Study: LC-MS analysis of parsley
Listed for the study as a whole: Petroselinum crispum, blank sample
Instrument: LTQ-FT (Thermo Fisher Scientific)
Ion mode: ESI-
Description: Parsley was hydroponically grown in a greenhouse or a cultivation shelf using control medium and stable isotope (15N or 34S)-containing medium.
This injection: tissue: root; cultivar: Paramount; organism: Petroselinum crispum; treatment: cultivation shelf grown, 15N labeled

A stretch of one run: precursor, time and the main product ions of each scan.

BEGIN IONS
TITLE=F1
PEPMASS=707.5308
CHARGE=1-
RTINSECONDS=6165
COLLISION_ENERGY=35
297.3169 4
299.3555 100
643.3791 7
653.5754 29
661.0605 4
662.8652 7
671.2641 5
688.8989 6
689.7308 15
END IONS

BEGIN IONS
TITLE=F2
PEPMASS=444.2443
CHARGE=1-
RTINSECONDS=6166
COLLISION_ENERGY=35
369.3843 33
387.3910 97
388.6686 26
389.4013 27
397.2400 21
398.1819 51
399.4921 100
408.3414 61
425.2857 35
426.9368 38
END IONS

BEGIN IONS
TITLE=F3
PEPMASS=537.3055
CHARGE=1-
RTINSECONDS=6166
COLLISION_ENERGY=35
283.0399 8
448.9230 13
463.5103 8
475.7652 12
479.2744 7
493.3128 16
505.3217 8
519.4654 25
521.3416 100
522.2305 9
END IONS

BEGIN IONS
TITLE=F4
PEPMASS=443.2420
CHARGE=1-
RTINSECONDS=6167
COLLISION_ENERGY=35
337.9422 9
339.2860 15
353.1399 14
374.0215 9
380.4178 11
387.7124 11
397.1604 14
407.4411 100
411.7252 9
424.2927 25
END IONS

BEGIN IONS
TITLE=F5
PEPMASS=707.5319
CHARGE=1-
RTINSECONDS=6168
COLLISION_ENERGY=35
299.3508 100
653.4871 25
660.9239 8
671.4291 5
688.8511 5
689.6989 6
END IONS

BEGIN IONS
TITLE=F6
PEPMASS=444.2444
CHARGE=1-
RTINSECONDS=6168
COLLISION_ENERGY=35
235.1460 7
297.1706 9
349.2562 8
387.4550 66
396.4543 7
399.3730 25
400.3395 54
407.4256 100
408.4770 33
425.4080 31
END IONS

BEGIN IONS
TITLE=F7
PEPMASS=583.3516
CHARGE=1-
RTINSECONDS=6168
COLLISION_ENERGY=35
475.6686 37
483.5472 66
510.4811 35
519.3869 40
521.4890 58
538.9921 99
554.5589 34
564.4593 42
565.4078 100
579.1522 39
END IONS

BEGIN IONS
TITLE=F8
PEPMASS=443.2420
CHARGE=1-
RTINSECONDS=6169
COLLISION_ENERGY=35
293.1289 11
335.3156 18
341.3378 11
383.0161 11
396.7224 16
397.4134 11
400.3927 12
407.3329 88
424.4134 16
425.3879 100
END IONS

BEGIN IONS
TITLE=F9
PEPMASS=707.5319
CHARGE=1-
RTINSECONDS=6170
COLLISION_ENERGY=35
299.3506 100
377.1613 9
623.6738 4
651.5186 4
653.4747 44
661.5543 8
663.3937 9
688.8976 6
689.7734 7
END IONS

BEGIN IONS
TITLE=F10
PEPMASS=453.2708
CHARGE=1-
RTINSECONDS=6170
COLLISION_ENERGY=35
407.5853 16
408.3645 100
436.3020 5
END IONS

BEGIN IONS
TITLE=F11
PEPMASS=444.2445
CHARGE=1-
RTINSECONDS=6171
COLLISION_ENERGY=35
240.2197 17
355.2277 20
357.2883 14
387.4345 41
399.3837 100
400.2563 65
401.3656 17
407.3424 44
408.3676 27
427.4615 22
END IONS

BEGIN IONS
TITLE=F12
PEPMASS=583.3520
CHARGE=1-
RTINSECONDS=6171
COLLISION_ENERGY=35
290.0141 30
455.1457 41
519.6231 23
529.3377 47
537.0585 23
539.2558 51
540.4573 36
555.4878 23
564.3630 60
565.4890 100
END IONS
